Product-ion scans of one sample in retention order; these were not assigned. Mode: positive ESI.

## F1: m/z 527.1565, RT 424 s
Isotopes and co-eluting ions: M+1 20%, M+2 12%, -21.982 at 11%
Dominant [over 50%]:
347.115
Intermediate [15 to 50%]:
279.044 347.092

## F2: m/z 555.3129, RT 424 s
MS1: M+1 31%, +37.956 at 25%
Dominant [over 50%]:
329.227 555.314
Intermediate [15 to 50%]:
161.117 161.137
Minor [up to 15%]:
70.061 84.082 232.168 297.193 367.179 395.172 395.192 458.267

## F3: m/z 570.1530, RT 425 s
Dominant [over 50%]:
441.107
Intermediate [15 to 50%]:
177.104 231.107 263.066 263.080 441.128
Minor [up to 15%]:
89.057 133.079 171.075 231.035 231.054 263.046 265.083 308.066 371.216 450.975 552.163 555.314

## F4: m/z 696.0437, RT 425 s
Dominant [over 50%]:
696.048
Intermediate [15 to 50%]:
484.036 544.972 545.001 674.324
Minor [up to 15%]:
522.999 609.630 674.350 674.671

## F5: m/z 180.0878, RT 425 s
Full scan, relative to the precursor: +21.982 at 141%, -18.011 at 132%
Dominant [over 50%]:
95.059

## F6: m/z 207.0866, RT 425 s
Dominant [over 50%]:
84.037 84.048 86.048 107.063 124.089
Intermediate [15 to 50%]:
45.031 66.033 68.047 84.001 85.042 86.057 124.078

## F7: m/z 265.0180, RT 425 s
Dominant [over 50%]:
122.072
Intermediate [15 to 50%]:
42.037 81.040 81.051 100.075 144.046 144.057

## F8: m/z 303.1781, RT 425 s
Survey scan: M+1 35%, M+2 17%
Dominant [over 50%]:
70.063 116.070 175.116
Intermediate [15 to 50%]:
96.054 98.098 130.092 158.098 227.105

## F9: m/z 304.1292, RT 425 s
Dominant [over 50%]:
198.974
Intermediate [15 to 50%]:
84.075 84.091 124.926 142.044 216.975 216.987

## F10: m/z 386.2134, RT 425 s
Dominant [over 50%]:
175.113
Intermediate [15 to 50%]:
70.063 112.089 134.026 158.083 175.133 255.139 255.152 292.118 293.116 324.216 335.143 352.137 369.213

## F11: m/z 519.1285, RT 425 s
Dominant [over 50%]:
271.035
Intermediate [15 to 50%]:
70.060 70.068 271.021 315.039 315.059 422.222

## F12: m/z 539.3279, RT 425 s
Dominant [over 50%]:
539.322
Intermediate [15 to 50%]:
268.153 283.042 424.257

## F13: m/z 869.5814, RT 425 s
Dominant [over 50%]:
855.440

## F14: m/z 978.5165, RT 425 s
Dominant [over 50%]:
869.173 869.537

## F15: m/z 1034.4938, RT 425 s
Dominant [over 50%]:
1025.995
Intermediate [15 to 50%]:
978.495

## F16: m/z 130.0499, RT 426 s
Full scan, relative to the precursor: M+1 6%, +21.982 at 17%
Dominant [over 50%]:
70.069
Intermediate [15 to 50%]:
41.040 43.026 56.048 72.045 84.043 84.058

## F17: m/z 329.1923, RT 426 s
Dominant [over 50%]:
70.067 173.094 197.101
Intermediate [15 to 50%]:
84.055 94.064 98.055 98.976 112.086 114.052 120.051 123.078 134.062 136.082 140.070 151.097 151.111 157.108 173.108 180.064 213.115 312.157 312.182

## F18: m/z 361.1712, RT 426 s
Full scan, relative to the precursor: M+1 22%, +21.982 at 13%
Dominant [over 50%]:
84.082 129.101 147.113
Intermediate [15 to 50%]:
88.022 88.033 88.042 130.083 134.060 209.105 226.115 244.127 262.137 361.167
Minor [up to 15%]:
100.031 100.048 122.065 158.098 180.062 184.110 197.103 209.091 227.105

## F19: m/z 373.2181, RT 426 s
Dominant [over 50%]:
70.067 217.116 254.163
Intermediate [15 to 50%]:
112.093 126.052 140.080 147.072 155.073 155.087 155.112 157.096 157.110 169.110 175.115 195.109 237.139 255.166 272.162 293.200 311.219 314.186 356.185

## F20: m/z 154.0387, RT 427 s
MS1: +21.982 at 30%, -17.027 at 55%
Dominant [over 50%]:
119.000
Intermediate [15 to 50%]:
57.043 58.064

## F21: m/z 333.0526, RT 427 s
Dominant [over 50%]:
123.061 136.059 178.054 178.061
Intermediate [15 to 50%]:
72.080 97.028 98.980 200.039

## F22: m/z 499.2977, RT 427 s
Dominant [over 50%]:
325.206 366.039

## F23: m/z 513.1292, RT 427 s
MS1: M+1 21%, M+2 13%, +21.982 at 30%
Dominant [over 50%]:
206.042 231.044 384.094
Intermediate [15 to 50%]:
70.069 177.030 211.022 235.012 265.030 288.062 384.067 513.133
Minor [up to 15%]:
146.021 179.051 208.056 235.025 238.020 240.030 257.073 308.101 324.066 384.113 435.280

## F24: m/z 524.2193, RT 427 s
Dominant [over 50%]:
126.060 188.098 303.131 321.129
Intermediate [15 to 50%]:
286.090 524.225

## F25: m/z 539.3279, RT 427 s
Dominant [over 50%]:
442.274
Intermediate [15 to 50%]:
522.296

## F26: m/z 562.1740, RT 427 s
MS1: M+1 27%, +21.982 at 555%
Dominant [over 50%]:
127.079 155.078 195.109 252.133 304.013

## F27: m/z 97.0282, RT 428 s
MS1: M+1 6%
Dominant [over 50%]:
41.038 42.034 70.063 81.043

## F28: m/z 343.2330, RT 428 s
Dominant [over 50%]:
70.064 72.078 240.228
Intermediate [15 to 50%]:
86.069 150.098 169.130 263.148 291.137

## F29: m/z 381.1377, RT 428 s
Dominant [over 50%]:
182.015 234.080 266.115 266.129 381.142
Intermediate [15 to 50%]:
110.070 160.035 234.095 252.084 308.113 321.169 324.132 345.154

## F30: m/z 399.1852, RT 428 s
Dominant [over 50%]:
250.093
Intermediate [15 to 50%]:
97.028 102.057 136.057
Minor [up to 15%]:
56.050 61.010 69.027 70.063 74.022 74.058 84.040 111.045 116.072 116.078 119.032 127.019 127.087 145.030 155.078 163.037 284.121 298.110

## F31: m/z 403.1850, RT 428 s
Dominant [over 50%]:
70.062 158.096 175.118 288.112 403.182
Intermediate [15 to 50%]:
127.089 154.058 158.080 175.126 201.120 211.146 228.179 257.093 269.131 274.176 274.197 287.142 368.203

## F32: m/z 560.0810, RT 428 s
Dominant [over 50%]:
136.056 348.056 348.074 487.145
Intermediate [15 to 50%]:
428.036 487.126 487.173

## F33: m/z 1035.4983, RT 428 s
Dominant [over 50%]:
1035.500
Minor [up to 15%]:
348.066 790.995 977.475

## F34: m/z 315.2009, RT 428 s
Dominant [over 50%]:
70.066 183.090 187.103

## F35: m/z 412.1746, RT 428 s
Dominant [over 50%]:
104.103
Intermediate [15 to 50%]:
84.043 104.112 262.124 263.058 265.026 281.086 283.127 394.179

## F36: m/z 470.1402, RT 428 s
Dominant [over 50%]:
295.105
Intermediate [15 to 50%]:
295.068 373.163 452.128

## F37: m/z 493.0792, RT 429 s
Dominant [over 50%]:
288.995 289.012
Intermediate [15 to 50%]:
249.035

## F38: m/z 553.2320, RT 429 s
Dominant [over 50%]:
204.103
Intermediate [15 to 50%]:
204.083 244.883 246.103 304.979 305.001 407.160 508.224 553.231

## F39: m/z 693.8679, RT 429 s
Dominant [over 50%]:
127.089 693.871
Intermediate [15 to 50%]:
155.075 584.845 629.276 642.283

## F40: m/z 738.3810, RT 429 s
Dominant [over 50%]:
738.386
Intermediate [15 to 50%]:
737.947 738.157 738.233 738.260 738.290 738.332 738.355

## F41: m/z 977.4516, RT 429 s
Dominant [over 50%]:
977.460
Minor [up to 15%]:
667.320 830.380

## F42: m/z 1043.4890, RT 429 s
Dominant [over 50%]:
1043.480
Intermediate [15 to 50%]:
977.438

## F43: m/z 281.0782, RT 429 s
Dominant [over 50%]:
116.052 221.026

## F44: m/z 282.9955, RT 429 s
Dominant [over 50%]:
155.040
Intermediate [15 to 50%]:
74.054 134.068 139.060

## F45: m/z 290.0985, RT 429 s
Dominant [over 50%]:
46.063 72.084 84.078
Intermediate [15 to 50%]:
84.088 97.025 97.035 144.100 209.132

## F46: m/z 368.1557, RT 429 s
Dominant [over 50%]:
110.074 156.072
Intermediate [15 to 50%]:
70.063 138.066 156.086 168.003 168.995 169.006 193.110 196.066 236.071 248.093 278.052 278.073

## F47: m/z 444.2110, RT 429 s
Dominant [over 50%]:
289.002
Intermediate [15 to 50%]:
70.061 152.052 289.021 310.971

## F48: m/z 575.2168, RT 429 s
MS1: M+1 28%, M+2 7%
Dominant [over 50%]:
575.223
Minor [up to 15%]:
70.062 136.066 156.084 289.098 309.123 348.079 372.137 429.139 429.183 429.197 502.115 504.160 504.198 568.184 568.204

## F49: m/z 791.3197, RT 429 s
Dominant [over 50%]:
584.144 791.323
Intermediate [15 to 50%]:
204.094

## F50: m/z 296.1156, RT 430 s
Dominant [over 50%]:
56.051 102.054
Intermediate [15 to 50%]:
74.020 84.046 86.093 102.045 104.097 149.021 204.056

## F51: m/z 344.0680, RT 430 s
Dominant [over 50%]:
72.081 166.067 184.076 184.083 327.076
Intermediate [15 to 50%]:
70.061 81.031 89.057 97.037 116.066 194.065 212.048 264.111 280.106 280.127

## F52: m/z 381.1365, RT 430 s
Dominant [over 50%]:
114.037 130.051 160.040 231.048 381.142
Intermediate [15 to 50%]:
70.062 84.046 129.097 131.048 142.029 154.006 168.014 169.050 176.064 176.075 177.026 179.058 181.059 202.028 231.035 234.093 266.109

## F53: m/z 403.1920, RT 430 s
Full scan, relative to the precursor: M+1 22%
Dominant [over 50%]:
70.067 102.054 158.087 175.109 175.120 287.137 403.188
Intermediate [15 to 50%]:
112.083 115.078 116.067 129.102 141.104 155.003 157.110 158.097 171.115 172.054 173.095 185.101 232.140 252.086 269.118

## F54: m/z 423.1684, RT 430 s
Dominant [over 50%]:
70.064 126.050 129.099 195.003 256.960 269.042 330.999

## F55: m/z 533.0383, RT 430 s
Dominant [over 50%]:
289.019
Intermediate [15 to 50%]:
484.729

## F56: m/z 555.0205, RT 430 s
Dominant [over 50%]:
329.212 329.232 390.951
Intermediate [15 to 50%]:
70.061 288.995 310.961 311.001 324.150 328.190 367.195 372.940 395.197

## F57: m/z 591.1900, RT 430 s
Dominant [over 50%]:
204.088
Intermediate [15 to 50%]:
70.068 138.056 204.098 222.088 346.997 366.116 384.152 528.186

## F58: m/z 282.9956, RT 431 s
Dominant [over 50%]:
155.033

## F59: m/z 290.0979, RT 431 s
Dominant [over 50%]:
46.061 84.078
Intermediate [15 to 50%]:
72.078 84.040 97.023 114.051 144.093 176.096 290.102

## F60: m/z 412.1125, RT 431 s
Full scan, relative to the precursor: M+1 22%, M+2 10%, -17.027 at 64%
Dominant [over 50%]:
104.109
Intermediate [15 to 50%]:
184.084 258.108
Minor [up to 15%]:
86.093 86.100 125.002 166.063 181.019 181.031 184.091 217.091 235.074 240.102 258.097 258.117 262.108 283.125 297.094 299.089 394.064 394.092 394.109

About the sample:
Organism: Homo sapiens
Mass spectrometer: ABI Sciex 6600 TripleTOF
Run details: strain: PLC/PRF/5 (PLC) hepatocellular carcinoma cell line; material: Cultured cells; genotype: circLARP2 knockout; chromatography: HILIC; ACQUITY UPLC BEH Amide (100 x 2.1mm,1.7um)
Data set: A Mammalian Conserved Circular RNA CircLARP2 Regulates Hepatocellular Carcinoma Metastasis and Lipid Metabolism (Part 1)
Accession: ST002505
